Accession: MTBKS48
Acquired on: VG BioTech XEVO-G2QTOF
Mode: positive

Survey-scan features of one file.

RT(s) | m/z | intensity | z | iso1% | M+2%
47 | 239.029 | 1.1e3 | - | - | -
47 | 320.867 | 4.4e3 | 1 | 19 | -
47 | 236.906 | 1.5e3 | - | - | -
47 | 336.845 | 1.5e3 | - | - | -
47 | 628.810 | 1.2e3 | - | - | -
47 | 488.790 | 1.0e3 | - | - | -
47 | 322.865 | 1.7e3 | - | - | -
47 | 211.007 | 1.4e3 | - | - | -
47 | 544.858 | 1.5e3 | - | - | -
47 | 209.010 | 7.7e3 | 1 | 8 | -
47 | 223.025 | 1.5e3 | - | - | -
47 | 376.933 | 3.6e3 | - | - | -
48 | 292.972 | 2.7e3 | - | - | -
48 | 544.856 | 1.5e3 | - | - | -
48 | 374.810 | 2.4e3 | - | - | -
48 | 628.815 | 1.5e3 | - | - | -
48 | 630.822 | 1.0e3 | - | - | -
48 | 628.825 | 1.6e3 | - | - | -
48 | 211.010 | 1.1e3 | 1 | 9 | -
48 | 442.797 | 1.0e3 | - | - | -
48 | 274.874 | 1.3e3 | - | - | -
48 | 546.731 | 1.3e3 | - | - | -
49 | 290.849 | 3.4e4 | 1 | 5 | 33
49 | 206.887 | 3.0e4 | 1 | 3 | 25
49 | 542.733 | 9.4e3 | 1 | 7 | 56
49 | 710.658 | 1.5e3 | 1 | 14 | 53
49 | 462.769 | 1.3e3 | - | - | -
49 | 794.618 | 1.2e3 | - | - | -
49 | 378.933 | 1.2e3 | - | - | -
49 | 122.925 | 2.0e4 | 1 | 2 | 19
49 | 458.772 | 1.2e4 | 1 | 6 | 42
49 | 628.694 | 1.0e3 | - | - | -
49 | 796.619 | 1.1e3 | - | - | -
49 | 626.696 | 1.4e3 | - | - | -
49 | 294.845 | 1.4e3 | - | - | -
49 | 670.838 | 1.5e3 | - | - | -
49 | 586.878 | 2.1e3 | 1 | 12 | -
49 | 189.160 | 1.8e3 | - | - | -
49 | 336.991 | 1.0e3 | - | - | -
49 | 231.989 | 2.4e3 | - | - | -
